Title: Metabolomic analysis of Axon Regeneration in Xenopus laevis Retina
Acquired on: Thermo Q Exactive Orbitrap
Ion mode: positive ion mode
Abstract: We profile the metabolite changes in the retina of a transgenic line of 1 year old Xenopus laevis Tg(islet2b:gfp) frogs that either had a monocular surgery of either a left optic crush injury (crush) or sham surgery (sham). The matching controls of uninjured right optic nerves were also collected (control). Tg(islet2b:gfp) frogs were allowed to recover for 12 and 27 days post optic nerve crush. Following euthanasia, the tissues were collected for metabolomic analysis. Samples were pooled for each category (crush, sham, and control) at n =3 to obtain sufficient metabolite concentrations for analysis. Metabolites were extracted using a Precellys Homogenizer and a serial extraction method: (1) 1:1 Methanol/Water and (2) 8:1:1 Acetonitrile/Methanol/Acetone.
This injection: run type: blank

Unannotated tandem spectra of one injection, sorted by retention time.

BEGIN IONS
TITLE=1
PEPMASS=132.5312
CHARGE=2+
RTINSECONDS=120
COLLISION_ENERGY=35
72.081 100
86.061 6
88.504 5
90.977 4
91.055 6
100.012 6
100.510 8
112.018 9
114.055 6
117.960 6
END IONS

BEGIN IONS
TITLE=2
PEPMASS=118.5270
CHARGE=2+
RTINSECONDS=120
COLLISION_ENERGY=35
58.066 14
59.050 4
60.045 100
72.045 7
72.081 34
74.097 10
86.035 6
100.040 7
100.112 79
112.967 6
END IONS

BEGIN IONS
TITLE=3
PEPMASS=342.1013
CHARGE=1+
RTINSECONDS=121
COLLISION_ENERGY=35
148.943 1
150.940 1
173.956 1
301.075 100
319.085 2
342.101 17
END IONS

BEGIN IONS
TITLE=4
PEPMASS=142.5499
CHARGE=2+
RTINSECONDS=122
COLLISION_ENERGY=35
56.966 57
60.045 27
61.029 37
79.018 100
88.024 67
90.526 96
99.531 61
102.034 67
102.092 60
111.039 38
END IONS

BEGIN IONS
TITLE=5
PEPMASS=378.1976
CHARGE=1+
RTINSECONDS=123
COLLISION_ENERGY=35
74.097 1
100.112 10
102.128 2
130.933 2
148.943 2
171.959 2
201.046 3
219.057 16
279.093 100
END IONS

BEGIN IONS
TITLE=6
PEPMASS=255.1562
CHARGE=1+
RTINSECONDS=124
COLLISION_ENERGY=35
154.977 3
172.087 3
172.988 9
190.998 8
208.955 18
213.109 3
214.014 11
214.134 5
231.971 12
255.156 100
END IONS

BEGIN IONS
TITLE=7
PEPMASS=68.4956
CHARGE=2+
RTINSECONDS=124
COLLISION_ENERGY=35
87.656 100
91.862 62
END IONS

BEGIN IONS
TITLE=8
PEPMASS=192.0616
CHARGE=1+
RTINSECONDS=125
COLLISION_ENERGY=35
82.014 8
86.993 7
100.025 20
105.004 7
110.009 17
123.040 9
128.019 100
146.030 19
151.035 77
169.046 8
END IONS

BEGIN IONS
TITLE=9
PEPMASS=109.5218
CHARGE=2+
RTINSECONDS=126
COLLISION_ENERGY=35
69.045 100
87.659 91
87.662 56
98.014 63
112.967 97
131.241 41
155.059 44
165.321 41
174.308 47
186.017 47
END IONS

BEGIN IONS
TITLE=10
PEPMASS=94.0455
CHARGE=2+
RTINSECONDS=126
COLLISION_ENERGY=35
60.213 38
66.874 37
74.150 41
75.655 41
81.632 39
87.619 38
87.661 100
92.478 41
110.453 38
130.764 38
END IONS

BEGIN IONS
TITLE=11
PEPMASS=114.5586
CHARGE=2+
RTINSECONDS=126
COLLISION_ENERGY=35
62.024 6
71.030 79
74.061 34
74.097 100
80.035 16
82.538 57
83.038 7
91.543 7
94.045 33
100.025 7
END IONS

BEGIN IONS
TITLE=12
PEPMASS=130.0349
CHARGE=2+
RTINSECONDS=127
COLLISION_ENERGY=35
71.941 6
77.501 12
86.506 100
89.009 13
95.511 16
98.014 82
98.516 5
109.522 36
112.967 97
153.993 17
END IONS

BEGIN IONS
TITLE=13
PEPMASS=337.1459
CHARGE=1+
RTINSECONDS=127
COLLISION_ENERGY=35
57.071 1
59.061 100
71.086 1
103.076 2
130.933 2
148.943 2
171.959 2
219.057 4
279.093 18
END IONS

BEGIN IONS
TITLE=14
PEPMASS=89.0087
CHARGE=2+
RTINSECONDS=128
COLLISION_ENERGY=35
54.904 14
64.785 14
70.515 14
72.045 100
72.082 15
91.864 16
99.818 16
118.795 14
154.774 15
159.163 16
END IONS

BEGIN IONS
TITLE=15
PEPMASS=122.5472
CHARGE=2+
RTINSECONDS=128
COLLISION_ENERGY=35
56.966 100
67.510 9
79.018 42
80.948 30
88.024 33
90.526 45
99.531 32
102.034 29
111.039 21
122.547 10
END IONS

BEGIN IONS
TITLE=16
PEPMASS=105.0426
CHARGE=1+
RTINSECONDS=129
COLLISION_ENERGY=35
54.833 2
64.016 100
65.517 2
70.582 2
87.653 2
87.655 4
87.658 2
90.025 2
91.863 4
101.282 2
END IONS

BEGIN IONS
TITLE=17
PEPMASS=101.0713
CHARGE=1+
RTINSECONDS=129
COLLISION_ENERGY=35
60.045 100
END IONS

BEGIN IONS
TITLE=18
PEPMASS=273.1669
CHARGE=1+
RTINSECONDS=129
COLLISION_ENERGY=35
64.016 1
273.167 100
END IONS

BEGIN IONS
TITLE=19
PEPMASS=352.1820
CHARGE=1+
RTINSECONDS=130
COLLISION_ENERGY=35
74.097 100
201.046 1
219.057 5
279.093 25
END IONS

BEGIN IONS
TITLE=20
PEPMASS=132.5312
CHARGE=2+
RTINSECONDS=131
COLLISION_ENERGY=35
72.081 100
86.061 4
88.504 6
91.055 4
98.008 5
100.011 8
100.510 6
111.519 7
112.018 12
117.960 6
END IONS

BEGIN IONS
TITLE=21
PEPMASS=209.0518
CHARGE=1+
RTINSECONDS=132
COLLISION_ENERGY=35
103.983 5
121.994 20
126.999 9
140.004 8
145.009 100
163.020 49
168.025 71
186.036 26
187.056 4
209.052 17
END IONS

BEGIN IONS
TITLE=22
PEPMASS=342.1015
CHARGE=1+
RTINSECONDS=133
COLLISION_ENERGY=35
130.933 1
132.930 2
148.943 2
150.940 2
171.959 2
173.956 2
301.075 100
319.085 2
342.101 19
END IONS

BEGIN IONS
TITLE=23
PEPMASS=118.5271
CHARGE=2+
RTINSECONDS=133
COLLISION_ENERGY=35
58.066 13
60.045 100
72.045 5
72.081 26
73.048 4
74.097 9
86.035 4
100.040 8
100.112 71
101.116 5
END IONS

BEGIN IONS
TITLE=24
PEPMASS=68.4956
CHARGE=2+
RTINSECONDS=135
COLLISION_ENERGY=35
91.862 100
END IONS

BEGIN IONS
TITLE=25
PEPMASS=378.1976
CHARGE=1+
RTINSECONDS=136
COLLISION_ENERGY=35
74.097 2
100.112 11
102.128 2
130.933 3
148.943 2
171.959 2
201.046 3
219.057 12
279.093 100
296.835 1
END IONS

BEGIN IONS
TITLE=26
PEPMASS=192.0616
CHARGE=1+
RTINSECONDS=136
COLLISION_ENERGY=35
82.014 10
86.993 9
100.025 21
105.004 8
110.009 18
123.040 11
128.019 100
146.030 17
151.035 80
169.046 8
END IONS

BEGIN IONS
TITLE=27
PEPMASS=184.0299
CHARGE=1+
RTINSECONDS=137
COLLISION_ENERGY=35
60.951 19
74.097 8
91.864 4
97.102 5
101.977 18
119.988 100
137.998 80
143.003 71
161.014 57
184.030 34
END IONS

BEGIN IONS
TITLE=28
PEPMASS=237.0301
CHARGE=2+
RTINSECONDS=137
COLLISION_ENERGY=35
69.071 9
69.962 4
111.117 4
113.951 5
131.961 55
149.972 45
154.977 100
172.988 73
196.004 91
215.034 4
END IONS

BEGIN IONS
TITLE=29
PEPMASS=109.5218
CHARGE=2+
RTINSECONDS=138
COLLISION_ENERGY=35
69.045 100
81.027 23
86.506 35
87.658 46
87.660 25
98.014 28
112.967 58
130.925 23
130.977 23
159.072 25
END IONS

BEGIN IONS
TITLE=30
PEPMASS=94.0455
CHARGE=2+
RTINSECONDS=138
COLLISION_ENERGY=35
54.035 73
71.030 54
72.397 50
80.787 49
87.656 100
87.659 62
110.126 51
111.157 52
141.065 52
174.086 50
END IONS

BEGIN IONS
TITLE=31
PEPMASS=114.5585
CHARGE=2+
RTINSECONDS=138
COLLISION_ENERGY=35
71.030 100
71.530 11
74.061 47
74.097 80
80.035 25
82.538 87
83.038 11
91.543 14
94.046 54
100.025 12
END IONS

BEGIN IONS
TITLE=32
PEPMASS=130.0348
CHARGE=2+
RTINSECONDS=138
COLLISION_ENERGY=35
71.941 8
77.501 14
86.506 92
89.009 10
95.511 14
98.014 72
98.516 5
109.522 32
112.967 100
153.993 17
END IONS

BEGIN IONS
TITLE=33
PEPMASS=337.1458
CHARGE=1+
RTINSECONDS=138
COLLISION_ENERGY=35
59.061 100
103.076 1
130.933 1
148.943 1
171.959 1
219.057 5
279.093 19
END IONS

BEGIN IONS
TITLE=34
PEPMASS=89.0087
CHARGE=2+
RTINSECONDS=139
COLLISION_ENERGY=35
61.029 12
72.045 100
72.081 16
85.809 13
110.378 12
131.443 12
158.609 12
164.979 14
173.965 15
175.886 13
END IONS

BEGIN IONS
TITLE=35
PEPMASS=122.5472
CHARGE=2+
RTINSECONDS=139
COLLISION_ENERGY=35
56.966 100
79.018 36
80.948 41
81.070 9
81.521 9
82.053 11
88.024 32
90.526 29
102.034 15
104.071 10
END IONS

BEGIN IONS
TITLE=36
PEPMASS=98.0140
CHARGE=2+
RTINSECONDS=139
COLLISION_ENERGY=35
56.050 9
56.392 5
57.045 100
57.071 6
87.652 7
87.654 8
91.862 13
158.495 5
159.076 5
196.183 5
END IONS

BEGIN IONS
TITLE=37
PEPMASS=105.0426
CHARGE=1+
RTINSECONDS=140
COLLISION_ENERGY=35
58.055 2
64.016 100
70.093 2
94.064 2
END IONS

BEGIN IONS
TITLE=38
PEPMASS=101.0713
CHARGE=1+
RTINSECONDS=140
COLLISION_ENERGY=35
60.045 100
END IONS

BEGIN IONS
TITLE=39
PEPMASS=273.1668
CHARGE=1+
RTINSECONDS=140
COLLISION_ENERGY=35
64.016 1
273.167 100
END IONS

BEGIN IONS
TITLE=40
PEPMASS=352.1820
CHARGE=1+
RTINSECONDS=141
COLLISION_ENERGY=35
74.097 100
201.046 1
219.057 4
279.093 28
END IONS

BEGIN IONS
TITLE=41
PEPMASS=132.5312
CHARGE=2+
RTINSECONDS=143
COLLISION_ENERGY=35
72.081 100
73.065 3
86.061 3
88.504 3
89.002 4
98.008 3
100.011 4
100.510 5
111.519 3
112.018 6
END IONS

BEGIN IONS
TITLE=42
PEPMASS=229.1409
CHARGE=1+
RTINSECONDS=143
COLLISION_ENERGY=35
64.016 4
95.086 3
109.101 3
147.007 3
165.017 3
183.027 2
188.033 4
219.056 3
220.061 2
229.141 100
END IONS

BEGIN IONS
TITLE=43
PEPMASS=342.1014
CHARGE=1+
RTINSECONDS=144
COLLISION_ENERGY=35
80.948 1
91.863 1
130.933 1
132.930 2
171.959 1
173.956 2
301.075 100
319.085 2
342.101 17
END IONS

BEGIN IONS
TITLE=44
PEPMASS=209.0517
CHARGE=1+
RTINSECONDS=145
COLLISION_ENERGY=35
84.960 5
103.983 5
121.994 19
126.999 8
140.004 8
145.009 100
163.020 54
168.025 78
186.036 28
209.052 22
END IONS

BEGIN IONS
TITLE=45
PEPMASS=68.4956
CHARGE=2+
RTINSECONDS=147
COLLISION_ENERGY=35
87.658 46
91.863 100
END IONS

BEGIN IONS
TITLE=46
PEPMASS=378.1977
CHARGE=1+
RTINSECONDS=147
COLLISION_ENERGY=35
74.097 2
89.060 2
100.112 12
130.933 7
148.943 3
171.959 5
201.046 5
219.057 19
279.093 100
296.834 2
END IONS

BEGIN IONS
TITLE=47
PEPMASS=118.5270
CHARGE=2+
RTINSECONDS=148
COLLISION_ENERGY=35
58.066 14
59.050 4
60.045 100
72.045 6
72.081 15
73.048 3
74.097 7
91.862 3
100.040 6
100.112 45
END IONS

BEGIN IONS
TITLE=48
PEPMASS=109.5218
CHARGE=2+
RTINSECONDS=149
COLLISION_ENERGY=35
55.078 35
59.413 34
69.045 66
86.506 75
87.659 100
87.662 41
93.973 39
98.014 41
112.967 77
158.761 35
END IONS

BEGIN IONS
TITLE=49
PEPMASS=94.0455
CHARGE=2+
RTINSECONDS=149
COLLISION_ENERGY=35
54.969 60
65.258 53
87.657 64
87.659 100
91.863 61
106.674 64
131.420 61
158.498 54
159.210 59
183.434 54
END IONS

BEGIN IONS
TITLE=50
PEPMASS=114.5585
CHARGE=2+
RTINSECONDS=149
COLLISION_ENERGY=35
62.024 10
71.030 100
71.530 10
74.061 34
74.097 53
80.035 23
82.538 84
91.543 12
94.045 46
100.025 11
END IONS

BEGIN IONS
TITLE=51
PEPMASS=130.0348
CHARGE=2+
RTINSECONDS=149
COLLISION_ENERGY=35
71.941 5
77.501 13
86.506 100
89.009 14
95.511 13
98.014 91
98.516 6
109.522 45
112.967 85
153.993 18
END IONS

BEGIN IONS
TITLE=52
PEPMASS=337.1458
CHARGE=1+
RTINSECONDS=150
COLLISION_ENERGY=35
59.061 100
130.933 1
171.959 1
219.057 5
279.093 20
END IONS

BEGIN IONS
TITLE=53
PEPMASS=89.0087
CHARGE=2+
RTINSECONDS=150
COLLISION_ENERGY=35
51.319 10
56.007 10
64.970 11
72.045 100
72.081 16
81.041 12
104.376 11
107.067 11
131.367 16
162.919 13
END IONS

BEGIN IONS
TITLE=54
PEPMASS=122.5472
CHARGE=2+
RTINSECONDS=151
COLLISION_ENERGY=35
56.966 100
79.018 40
80.948 56
81.053 14
82.053 10
88.024 38
90.526 31
99.532 27
102.034 25
111.039 15
END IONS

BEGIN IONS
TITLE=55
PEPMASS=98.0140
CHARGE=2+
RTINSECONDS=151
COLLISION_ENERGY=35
56.050 10
57.045 100
57.071 6
70.066 8
87.655 15
91.862 10
110.422 5
122.854 5
141.263 5
150.363 6
END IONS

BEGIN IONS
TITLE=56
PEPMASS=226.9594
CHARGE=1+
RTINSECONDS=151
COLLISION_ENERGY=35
84.960 15
116.972 15
121.017 15
144.032 23
145.009 29
163.020 100
181.030 49
186.036 89
186.102 14
204.046 29
END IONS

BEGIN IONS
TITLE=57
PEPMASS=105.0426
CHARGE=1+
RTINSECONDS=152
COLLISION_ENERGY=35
53.355 2
59.805 2
59.971 2
64.016 100
68.851 2
77.946 2
87.661 5
98.566 2
END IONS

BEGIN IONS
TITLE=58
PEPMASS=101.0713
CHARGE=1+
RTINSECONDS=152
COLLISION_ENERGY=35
60.045 100
END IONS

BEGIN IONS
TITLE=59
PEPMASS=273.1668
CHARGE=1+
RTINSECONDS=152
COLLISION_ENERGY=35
64.016 1
273.167 100
END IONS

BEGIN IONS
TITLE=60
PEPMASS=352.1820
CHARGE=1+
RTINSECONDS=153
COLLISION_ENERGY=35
74.097 100
219.057 4
279.093 32
END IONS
